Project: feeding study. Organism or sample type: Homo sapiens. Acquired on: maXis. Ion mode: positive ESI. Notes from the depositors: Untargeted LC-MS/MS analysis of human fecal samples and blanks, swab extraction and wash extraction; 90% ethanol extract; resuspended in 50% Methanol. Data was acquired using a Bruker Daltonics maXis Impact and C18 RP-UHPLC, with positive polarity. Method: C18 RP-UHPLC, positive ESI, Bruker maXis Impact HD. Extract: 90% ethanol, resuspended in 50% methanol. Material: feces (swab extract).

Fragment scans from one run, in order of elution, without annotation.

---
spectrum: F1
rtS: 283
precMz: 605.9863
mz: [605.9828,180.0988,303.1646,481.2501,89.0582,133.0836,603.9769,604.3103,569.3050,437.2273,525.2767,464.2106,482.2199,315.1304,393.2035,301.1465,349.1761,305.1531]
intensity: [100,69,36,35,33,31,27,24,22,21,20,16,14,14,13,12,12,11]

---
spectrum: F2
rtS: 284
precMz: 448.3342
mz: [430.3240,431.3272,128.0681,110.0689,404.2840,156.0734,432.3299,161.1296,273.2165,255.2058,100.0744,405.2851]
intensity: [100,31,17,10,9,9,4,4,3,2,2,2]

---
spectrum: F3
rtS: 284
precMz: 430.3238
mz: [430.3238,128.0680,273.2148,161.1305,427.3117,343.1611,107.0834,100.0736,166.0810,293.2018,159.1150,97.0621,123.0406,125.0928,156.0754,129.0707,135.0775,105.0682]
intensity: [100,17,5,5,4,4,3,3,3,3,3,2,2,2,2,2,2,2]

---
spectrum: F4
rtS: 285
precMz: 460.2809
mz: [130.0475,148.0577,84.0431,277.2106,102.0533,295.2199,165.1245,151.1094,278.2143,125.0923,131.0512,149.1298,161.1288,259.2020,119.0837,93.0684,149.0619,147.1151]
intensity: [100,54,29,21,17,10,7,6,6,5,4,4,4,4,4,4,4,4]

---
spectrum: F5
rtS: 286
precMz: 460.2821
mz: [130.0474,148.0579,84.0430,102.0535,277.2125,147.1142,131.0511,135.1138,161.1298,295.2210,165.1241,133.0979,109.0983,149.0925,151.1075,123.0401,93.0688,149.0600]
intensity: [100,55,40,20,19,7,7,6,5,5,5,5,5,5,4,4,4,4]

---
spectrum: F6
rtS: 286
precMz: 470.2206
mz: [345.1383,346.1399,335.2300,353.2403,468.2979,209.0737,467.2237,180.0988,110.0692,336.2333,317.2205,227.1386,451.2065,433.2002,267.1140,156.0724,300.1341,175.1095]
intensity: [100,32,24,18,13,12,11,11,10,10,10,9,8,7,7,6,6,6]

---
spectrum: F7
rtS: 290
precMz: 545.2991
mz: [421.2278,297.1546,422.2336,545.3013,420.2180,271.1393,298.1609,406.2047,419.2102,542.6225,543.2862,209.0734,180.0977,423.2339,271.0510,137.0553,341.1518,197.0732]
intensity: [100,44,41,36,29,26,25,21,14,14,10,9,8,7,7,5,5,5]

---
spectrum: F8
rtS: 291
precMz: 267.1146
mz: [215.0676,153.0151,243.0616,253.0457,149.0197,169.0630,91.0522,197.0542,187.0711,141.0658,267.1132,135.0796,109.0622,105.0686,209.0730,95.0851,121.1005,159.0373]
intensity: [100,82,60,34,29,23,22,20,18,15,15,14,13,12,12,11,11,11]

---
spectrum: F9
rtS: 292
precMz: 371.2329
mz: [371.2340,355.2530,210.1442,145.0970,159.1139,213.1580,209.0729,181.0777,185.1316,123.0792,161.1283,237.1029,199.1442,93.0693,197.0752,135.1122,157.0978,95.0822]
intensity: [100,18,9,8,8,8,8,6,6,6,6,6,6,6,6,5,5,5]

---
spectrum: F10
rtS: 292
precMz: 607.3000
mz: [180.0981,303.1632,301.1480,181.1010,304.1661,462.1922,464.2075,317.1418,124.0739,463.1985,482.2177,315.1281,347.1532,465.2064,302.1508,182.0769,587.2732,197.0731]
intensity: [100,47,21,12,8,6,6,6,5,5,5,4,3,3,3,3,2,2]

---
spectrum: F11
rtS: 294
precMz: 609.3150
mz: [180.0984,303.1639,181.1013,304.1668,301.1482,484.2311,124.0727,317.1419,347.1521,182.0777,483.2296,485.2373,287.1326,345.1380,166.0819,123.0386,609.3105]
intensity: [100,53,12,11,10,6,6,5,3,3,2,2,2,2,2,2,2]

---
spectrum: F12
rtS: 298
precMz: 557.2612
mz: [261.0317,98.9818,109.0258,388.0985,127.0372,163.0568,123.0381,555.2915,389.1089,295.1091,180.1006,261.1005,255.1153,81.0321,262.0345,267.1121,311.1393,181.0780]
intensity: [100,70,48,42,30,29,22,21,17,17,17,15,15,15,14,13,13,13]

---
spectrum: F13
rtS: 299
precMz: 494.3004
mz: [287.1575,492.2947,258.1786,245.1490,312.1902,330.1979,261.1033,110.0679,198.0824,156.0738,313.1704,304.1851,152.0778,404.2833,448.3026,123.0390,277.2099,109.0987]
intensity: [100,97,88,80,56,55,50,49,47,42,35,29,28,28,26,25,25,24]

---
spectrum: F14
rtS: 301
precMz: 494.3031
mz: [492.2938,312.1884,404.2807,330.1996,156.0730,198.0824,450.2863,245.1481,313.1767,110.0689,287.1615,258.1803,152.0775,494.3047,446.2906,376.1989,165.0489,412.2739]
intensity: [100,59,33,29,25,24,21,21,20,19,19,18,17,16,15,13,12,11]

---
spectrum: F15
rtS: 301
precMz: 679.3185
mz: [192.0979,301.1465,343.1570,389.1617,266.0970,264.0806,317.1798,492.2378,193.1001,166.0815,220.0914,204.0976,554.2389,429.1558,344.1627,367.1624,357.1753,248.0873]
intensity: [100,38,33,30,27,25,23,15,14,13,13,12,11,10,10,9,9,9]

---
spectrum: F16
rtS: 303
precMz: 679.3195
mz: [192.0985,266.0974,301.1495,343.1570,317.1771,389.1632,264.0804,429.1578,193.1002,166.0820,554.2343,261.1038,204.0979,220.0947,357.1714,209.0722,133.0821,303.1642]
intensity: [100,46,35,30,27,25,21,19,16,15,13,12,12,11,11,10,10,10]

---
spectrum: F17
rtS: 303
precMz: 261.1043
mz: [261.1043,109.0619,97.0603,259.1086,175.0267,105.0654,184.0707,123.0776,169.0805,178.9955,135.1163,111.0765,79.0534,107.0837]
intensity: [100,11,11,9,8,8,8,7,6,6,6,5,5,5]

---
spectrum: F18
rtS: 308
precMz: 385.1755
mz: [383.2833,123.0391,183.0581,123.0777,121.0608,179.0992,339.2544,119.0816,255.1191,197.0742,147.1126,179.0629,223.0878,163.0696,95.0830,109.1004,305.2234,97.0623]
intensity: [100,10,10,10,9,9,7,7,7,6,5,5,5,5,5,5,4,4]

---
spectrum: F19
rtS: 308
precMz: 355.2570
mz: [355.2568,336.2469,159.1129,145.0977,105.0678,133.0987,135.1143,119.0833,147.1150,353.2268,131.0819,213.1606,107.0840,95.0839,171.1138,185.1286,123.0770,109.0982]
intensity: [100,90,81,70,64,58,58,54,52,47,43,41,34,30,28,27,25,24]

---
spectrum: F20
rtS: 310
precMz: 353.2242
mz: [353.2252,336.2468,159.1155,145.0983,295.1474,351.1756,213.1613,293.1292,351.2047,123.0374,123.0779,351.2671,131.0853,163.1108,209.0762,107.0825,121.0979,139.0022]
intensity: [100,37,12,11,10,9,9,9,9,8,8,7,7,7,7,7,7,7]

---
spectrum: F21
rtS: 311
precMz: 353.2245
mz: [353.2260,159.1126,336.2478,351.2059,123.0793,147.1139,351.1776,119.0829,137.0960,131.0822,123.0396,107.0824,295.1444,133.0985,169.0891,163.0689,95.0840,105.0687]
intensity: [100,21,20,19,19,19,14,13,13,13,12,11,11,10,10,10,10,10]

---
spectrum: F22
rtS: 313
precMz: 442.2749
mz: [130.0483,148.0579,84.0434,123.0391,124.0739,102.0529,121.0996,143.0801,93.0700,277.2098,439.3116,109.0996,123.0778,223.0916,255.1187,237.1052,145.0985,107.0839]
intensity: [100,78,23,21,18,17,12,10,10,10,9,9,9,8,8,8,8,7]

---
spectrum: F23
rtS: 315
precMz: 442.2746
mz: [130.0483,148.0584,84.0439,102.0538,124.0759,143.0792,123.0403,439.3087,237.1071,121.1000,159.1159,179.1004,197.0786,109.0639,267.1176,223.0913,277.2138,135.1153]
intensity: [100,63,28,22,17,15,14,10,9,8,7,7,7,7,7,7,7,7]

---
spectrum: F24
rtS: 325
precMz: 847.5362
mz: [357.2774,358.2814,339.2666,359.2841,263.2001,247.1669,275.1994,175.1469,375.2886,215.1786,195.1362,340.2701,133.0849,321.2569,147.1162,243.2084,221.1524]
intensity: [100,26,10,4,4,3,3,3,3,3,3,3,3,3,2,2,2]

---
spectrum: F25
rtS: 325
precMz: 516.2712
mz: [447.2918,162.1121,142.9382,131.0703,310.1773,163.1144,448.2953,197.0780,419.2535,123.0402,457.1983,313.1560,253.1047,195.0994,181.0831,237.1080,437.2606,209.0769]
intensity: [100,73,58,19,12,12,11,11,10,10,9,8,7,7,6,6,6,6]

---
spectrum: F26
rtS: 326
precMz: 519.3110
mz: [519.3107,447.2912,142.9373,448.2948,162.1118,517.2170,419.2503,123.0797,123.0408,255.1182,181.0815,457.1996,517.3099,310.1773,437.2612,517.2588,251.1243,449.2999]
intensity: [100,73,23,18,17,7,6,6,5,4,4,4,4,3,3,3,3,3]

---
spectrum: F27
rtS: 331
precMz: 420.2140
mz: [295.1344,166.0809,296.1382,130.0608,180.0964,297.1393,280.1112,222.1073,167.0852,131.0630,164.0643]
intensity: [100,30,21,16,9,4,3,3,3,2,2]

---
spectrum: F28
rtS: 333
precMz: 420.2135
mz: [295.1342,166.0801,296.1375,130.0598,180.0954,280.1096,164.0650,167.0844,417.3450,277.1225,235.1171,131.0641,297.1381]
intensity: [100,26,17,15,11,6,5,3,3,3,3,3,2]

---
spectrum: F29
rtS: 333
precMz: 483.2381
mz: [162.1072,163.1094,424.1656,209.0725,195.0931,237.1019,181.0774,480.3277,123.0363,295.1428,267.1104,139.0686,483.2425,102.0865,123.0753,221.1096,281.1248,481.2293]
intensity: [100,11,10,5,5,5,5,4,4,4,3,3,3,3,3,3,3,2]

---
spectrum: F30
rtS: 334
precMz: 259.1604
mz: [85.0257,162.1064,144.0974,81.0676,127.0169,95.0831,119.0798,139.0019,107.0822,93.0672,87.0237,123.0755,101.0389,163.1088,109.0975,105.0649,113.0367,244.1475]
intensity: [100,52,25,12,12,11,8,8,7,7,6,6,6,6,6,5,5,5]

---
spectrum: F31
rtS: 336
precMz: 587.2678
mz: [299.1303,587.2699,197.0728,343.1562,300.1318,181.0778,123.0369,209.0699,325.1527,345.1364,179.0983,464.2071,255.1124,123.0751,137.0532,585.2679,195.0946,253.1365]
intensity: [100,95,29,24,22,21,20,19,18,14,13,13,13,12,12,12,10,10]

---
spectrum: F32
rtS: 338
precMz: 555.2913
mz: [555.2900,123.0765,295.1410,137.0527,181.0778,85.0264,123.0384,144.0964,130.0459,235.1244,267.1116,209.0715,309.1184,237.1031,177.0840,251.1194,133.0984,180.0981]
intensity: [100,36,27,25,24,24,24,24,23,22,19,19,17,16,15,15,15,15]

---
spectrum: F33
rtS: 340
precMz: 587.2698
mz: [299.1299,587.2690,300.1335,123.0381,301.1420,209.0715,197.0718,137.0532,585.2637,343.1552,181.0787,464.1980,255.1099,195.0929,267.1129,271.1098,97.0602,281.1208]
intensity: [100,76,18,9,7,7,6,6,6,6,5,5,5,5,5,4,4,4]

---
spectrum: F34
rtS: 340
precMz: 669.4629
mz: [229.1108,183.1064,255.1147,209.0714,181.0766,667.3156,369.1793,267.1091,84.0773,123.0360,166.0795,237.1054,211.0874,295.1069,667.3603,327.1334,195.0939,253.0970]
intensity: [100,92,25,25,24,19,19,18,18,16,16,15,15,15,14,14,13,13]

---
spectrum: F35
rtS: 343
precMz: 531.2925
mz: [531.2943,309.1964,85.0261,130.0451,144.0983,207.1686,310.1995,109.0980,130.0830,189.1579,286.1779,402.2567,162.0168,164.0322,199.1439,123.1138,95.0816,384.2107]
intensity: [100,44,25,13,9,8,7,6,5,4,4,4,4,4,4,3,3,3]

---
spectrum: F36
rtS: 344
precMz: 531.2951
mz: [531.2946,309.1971,85.0263,144.0980,130.0457,310.2002,207.1691,109.0971,286.1756,223.1448,137.0535,123.0382,197.0715,402.2569,189.1584,122.0222,162.0161,95.0822]
intensity: [100,53,26,14,12,12,11,6,6,6,6,6,5,5,5,5,5,5]

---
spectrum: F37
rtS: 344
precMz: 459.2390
mz: [162.1080,400.1684,163.1122,298.1387,299.1358,123.0367,255.1173,103.0355,153.0872,139.0691,111.0779,123.0791,109.0599,111.0394,175.0220,197.0725,286.1200,252.1347]
intensity: [100,12,11,10,8,6,5,5,5,4,4,4,4,4,3,3,3,3]

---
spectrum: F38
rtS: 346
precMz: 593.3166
mz: [180.0971,303.1619,343.1554,181.1007,304.1670,344.1607,468.2364,124.0728,470.2496,345.1735,469.2378,305.1726,591.3018]
intensity: [100,45,14,10,9,8,8,6,4,3,3,2,2]

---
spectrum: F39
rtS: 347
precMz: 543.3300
mz: [180.0972,543.3283,123.0383,303.1604,295.1439,123.0784,85.0261,255.1126,209.0724,541.2802,255.1470,181.0780,139.0703,195.0926,363.2413,297.1514,162.1077,124.0729]
intensity: [100,88,31,25,23,22,22,21,20,18,18,17,16,16,15,14,14,14]

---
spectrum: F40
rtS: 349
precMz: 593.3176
mz: [180.0969,303.1620,181.1003,343.1560,304.1654,468.2369,344.1625,124.0723,469.2406]
intensity: [100,48,12,10,9,8,8,5,2]

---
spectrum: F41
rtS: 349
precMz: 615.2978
mz: [313.1443,202.0784,325.1435,615.2987,314.1466,326.1485,490.2192,146.0531,315.1588,593.3201,203.0817,180.0952,209.0740,367.1575,211.0878,181.0797,281.1532,133.0816]
intensity: [100,51,50,37,19,10,8,7,6,6,6,6,5,5,4,4,4,4]

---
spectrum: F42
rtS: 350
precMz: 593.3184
mz: [180.0971,303.1622,181.1003,343.1566,304.1662,344.1633,468.2367,124.0727,345.1669]
intensity: [100,43,10,10,9,8,6,6,2]

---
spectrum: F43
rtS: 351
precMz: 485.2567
mz: [162.1079,163.1108,426.1853,324.1559,209.0722,103.0363,181.0790,123.0789,123.0370,237.1015,179.0643,180.0996,427.1890,277.1324]
intensity: [100,11,10,4,3,3,3,3,3,2,2,2,2,2]

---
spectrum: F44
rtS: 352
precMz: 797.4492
mz: [423.3511,441.3616,141.0150,424.3539,163.0558,203.1735,442.3665,217.1913,405.3409,247.1988,159.0245,599.3814,177.0335,145.0453,233.1840,109.0976,219.1690,177.1584]
intensity: [100,72,40,39,28,26,22,15,14,13,12,12,10,10,9,9,9,9]

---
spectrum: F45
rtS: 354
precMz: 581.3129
mz: [581.3143,563.3070,191.1025,151.0719,123.0383,460.2951,142.9362,223.0882,123.0774,385.2626,564.3097,579.2966,130.0467,523.3172,295.1444,209.0735,267.1152,283.1084]
intensity: [100,12,11,10,7,7,6,5,5,4,4,4,4,4,4,3,3,3]

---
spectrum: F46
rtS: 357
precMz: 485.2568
mz: [162.1086,426.1847,163.1117,324.1559,103.0371,427.1871,342.1659]
intensity: [100,13,10,5,3,3,3]

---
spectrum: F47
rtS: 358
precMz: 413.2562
mz: [413.2575,223.0905,209.0708,162.1040,123.0768,97.0629,119.0830,179.1009,411.2401,181.0812,123.0384,147.1148,149.1288,133.0980,195.0975,173.1271,131.0844,221.1453]
intensity: [100,11,9,8,7,7,6,6,5,5,5,5,4,4,4,4,4,4]

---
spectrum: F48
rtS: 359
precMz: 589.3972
mz: [421.3366,180.0977,439.3498,201.1571,303.1653,422.3419,123.0385,197.0730,245.1861,175.1454,189.1590,187.1444,135.1131,199.1463,173.1282,219.1704,149.1283,343.1567]
intensity: [100,60,35,32,26,23,21,20,17,17,17,15,15,14,14,14,13,13]

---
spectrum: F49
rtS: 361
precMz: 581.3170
mz: [581.3177,579.3379,209.0759,563.3080,323.1381,237.1048,123.0382,523.3101,223.0910,337.1565,123.0776,197.0760,564.3094,309.1177,479.2253,578.3884,205.0778,281.1299]
intensity: [100,19,7,6,5,4,4,3,3,2,2,2,2,2,2,2,2,2]

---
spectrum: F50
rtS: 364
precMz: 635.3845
mz: [635.3844,563.3646,564.3683,197.0742,195.0952,633.3411,137.0555,169.0807,181.0791,113.0582,565.3776,223.0905,179.0667,193.0789,123.0774,335.2100,139.0027,99.0449]
intensity: [100,23,7,3,3,2,2,2,2,2,2,2,2,2,2,2,1,1]

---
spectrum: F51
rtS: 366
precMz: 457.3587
mz: [413.2579,414.2624,123.0384,121.0995,119.0818,95.0844,181.0813,121.0590,137.0556,135.1142,415.2717,149.1302,195.0962,211.0889,109.0970,123.0778,133.0959,193.0787]
intensity: [100,60,22,17,16,14,14,13,13,13,11,11,10,10,10,10,10,9]

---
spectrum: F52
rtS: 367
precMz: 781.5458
mz: [373.2661,355.2567,309.2518,391.2764,374.2697,356.2596,337.2465,310.2547,392.2792,338.2498,375.2721,357.2639,319.2357,245.1495,145.0977,215.1755,327.2613]
intensity: [100,90,59,40,27,23,20,15,11,6,4,4,4,3,3,3,2]

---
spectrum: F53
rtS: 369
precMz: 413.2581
mz: [413.2572,411.2417,209.0737,123.0778,223.0903,123.0385,121.0992,139.0730,95.0835,179.1020,169.0816,121.0593,147.1123,213.1601,119.0830,139.0040,149.1329,145.0990]
intensity: [100,17,4,2,2,2,2,2,1,1,1,1,1,1,1,1,1,1]

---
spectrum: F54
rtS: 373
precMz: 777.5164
mz: [371.2509,325.2469,372.2551,373.2656,353.2405,355.2551,389.2614,326.2519,391.2791,335.2333,354.2455,137.0540,197.0746,390.2653,309.2521,209.0765,337.2454,389.1655]
intensity: [100,39,32,29,25,21,20,12,11,9,8,8,7,7,7,7,6,6]

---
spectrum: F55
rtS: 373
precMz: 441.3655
mz: [203.1765,163.1451,149.1301,95.0838,133.0990,135.1148,175.1453,121.0992,161.1290,215.1766,147.1142,201.1593,229.1904,423.3552,189.1614,109.0996,107.0831,177.1611]
intensity: [100,95,92,90,78,75,74,72,72,69,68,60,59,58,53,52,49,46]

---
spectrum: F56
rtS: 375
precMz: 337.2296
mz: [337.2294,123.0782,95.0840,335.1765,121.0981,279.1537,335.2140,277.1353,181.0811,101.0573,109.0986,119.0823,277.1725,91.0538,157.0133,97.0637,95.0456,111.0789]
intensity: [100,19,11,10,9,7,7,5,5,5,5,4,4,4,4,4,4,4]

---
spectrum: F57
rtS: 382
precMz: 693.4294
mz: [693.4297,621.4080,622.4153,197.0756,209.0739,329.1487,123.0805,137.0547,181.0800,193.0794,381.1824,255.1208,99.0406,691.3809,391.2301,157.0153,327.1332,157.0842]
intensity: [100,13,4,3,3,3,3,3,2,2,2,2,2,2,1,1,1,1]

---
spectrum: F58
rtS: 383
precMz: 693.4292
mz: [693.4300,621.4116,622.4207,209.0764,169.0830,181.0796,288.2867,123.0401,255.1186,329.1516,237.1043,131.0661,223.0878,123.0796,179.1018,111.0785,253.1067,265.1033]
intensity: [100,14,8,5,4,4,4,4,3,3,3,3,3,3,3,3,3,3]

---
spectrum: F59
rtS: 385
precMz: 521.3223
mz: [203.1757,175.1453,423.3560,147.1145,161.1300,121.0999,135.1145,133.0993,215.1770,337.1022,449.2479,177.1609,219.1721,159.1143,201.1617,109.0992,149.1315,163.1461]
intensity: [100,64,60,55,54,52,50,48,47,43,41,38,38,38,37,36,34,34]

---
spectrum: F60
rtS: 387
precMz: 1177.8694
mz: [357.2743,358.2776,375.2842,785.5812,786.5852,339.2638,376.2877,373.2690,359.2805,355.2588,783.5661,767.5719]
intensity: [100,27,17,12,6,6,5,4,4,3,2,2]

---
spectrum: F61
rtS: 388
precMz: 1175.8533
mz: [357.2744,358.2780,373.2692,375.2851,355.2589,783.5672,785.5825,339.2638,374.2717,376.2886,359.2812,784.5695,786.5862,356.2610,765.5573]
intensity: [100,26,18,15,12,7,7,7,5,4,3,3,3,3,2]

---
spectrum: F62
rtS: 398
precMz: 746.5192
mz: [131.0687,103.0743,237.1048,195.0951,255.1202,123.0400,181.0854,283.1149,385.1786,189.1088,179.1028,137.0555,329.1498,209.0765,117.0897,123.0764,403.1888,415.1898]
intensity: [100,17,16,14,13,12,11,11,10,10,10,9,9,9,9,9,9,8]

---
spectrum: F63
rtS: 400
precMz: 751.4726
mz: [751.4736,173.0174,282.2761,679.4525,123.0391,123.0790,97.0641,99.0436,131.0707,169.0859,223.0937,137.0578,251.1254,255.1177,237.1069,197.0745,211.0897,177.0886]
intensity: [100,10,9,8,8,7,6,5,5,5,5,5,5,4,4,4,4,4]

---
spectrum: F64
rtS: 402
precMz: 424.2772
mz: [252.2661,270.2764,253.2688,123.0790,133.1007,109.0992,181.0813,97.0648,95.0854,105.0693,107.0841,119.0860,121.1003,99.0425,159.1128,350.2402,209.0737,161.1299]
intensity: [100,23,18,15,11,9,9,9,9,9,8,8,8,8,8,7,7,6]

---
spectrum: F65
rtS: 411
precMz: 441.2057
mz: [439.3526,189.1615,201.1622,159.1152,161.1311,121.1002,145.1000,149.1314,421.3431,147.1156,109.0996,133.0993,119.0845,215.1782,175.1466,135.1162,203.1790,107.0850]
intensity: [100,88,78,55,51,49,48,47,47,45,44,40,39,39,38,36,36,35]

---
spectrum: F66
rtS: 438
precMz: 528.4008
mz: [88.0387,161.1318,123.0415,175.1478,423.3582,203.1773,197.0773,229.1953,189.1634,267.1196,201.1614,217.1928,109.1009,137.0550,181.0821,119.0844,135.1156,283.1143]
intensity: [100,64,51,48,45,41,35,34,33,30,28,28,27,26,23,23,23,22]

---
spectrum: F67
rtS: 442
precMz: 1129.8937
mz: [359.2926,360.2957,341.2820,323.2722,342.2850,361.2979,195.1363,149.1311,263.1985,245.2260,223.1679,209.1522,249.1830,177.1626,163.1471,699.5668,191.1781]
intensity: [100,26,15,5,4,4,3,3,3,3,3,3,3,2,2,2,2]

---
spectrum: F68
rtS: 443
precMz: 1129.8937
mz: [359.2926,360.2960,341.2809,195.1365,323.2706,361.2995,342.2849,169.1220,149.1308,223.1692,249.1845,191.1789,177.1646,209.1533,163.1478,245.2234,237.1829]
intensity: [100,26,12,4,4,4,4,3,3,3,3,3,3,3,2,2,2]

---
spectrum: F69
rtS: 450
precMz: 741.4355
mz: [741.4351,738.4922,123.0406,683.4246,267.1182,237.1087,123.0796,739.4854,193.0824,323.1449,131.0688,351.1732,209.0777,253.1010,738.9713,97.0641,739.3663,341.1533]
intensity: [100,2,1,1,1,1,1,1,1,1,1,1,1,1,1,1,1,1]

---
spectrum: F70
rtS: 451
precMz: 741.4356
mz: [741.4362,683.4288,738.5002,123.0412,197.0756,739.4754,211.0931,684.4399,181.0822,103.0387,738.9788,209.0772,311.1474]
intensity: [100,2,1,1,1,1,1,1,1,1,1,1,1]

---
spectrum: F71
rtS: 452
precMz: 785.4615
mz: [785.4618,783.4959,782.5200,137.0553,123.0418,727.4581,251.1245,237.1075,197.0768,255.1189,195.0988,211.0929,209.0778,223.0942,782.9925,425.2110,253.1073,97.0652]
intensity: [100,2,2,2,2,2,2,2,1,1,1,1,1,1,1,1,1,1]

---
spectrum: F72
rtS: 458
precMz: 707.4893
mz: [707.4880,255.1170,137.0581,197.0771,123.0410,209.0777,195.0977,385.1830,123.0798,181.0844,705.3588,311.1442,403.1916,97.0646,223.0927,211.0938,329.1585,179.1052]
intensity: [100,2,2,1,1,1,1,1,1,1,1,1,1,1,1,1,1,1]

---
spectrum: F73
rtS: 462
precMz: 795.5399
mz: [795.5392,209.0759,211.0935,123.0406,197.0760,123.0793,181.0815,237.1073,195.0972,255.1167,131.0703,137.0568,139.0731,397.1816,323.1411,341.1574,251.1250,403.1862]
intensity: [100,3,2,2,2,2,2,2,2,2,1,1,1,1,1,1,1,1]

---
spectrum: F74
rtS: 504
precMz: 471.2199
mz: [251.0463,307.1098,209.0777,363.1701,123.0407,267.1197,181.0837,197.0776,137.0567,193.0811,123.0823,237.1110,239.0870,207.0989,149.1325,121.0634,325.1645,223.0927]
intensity: [100,64,60,45,41,37,27,24,21,20,19,16,16,15,14,14,13,13]
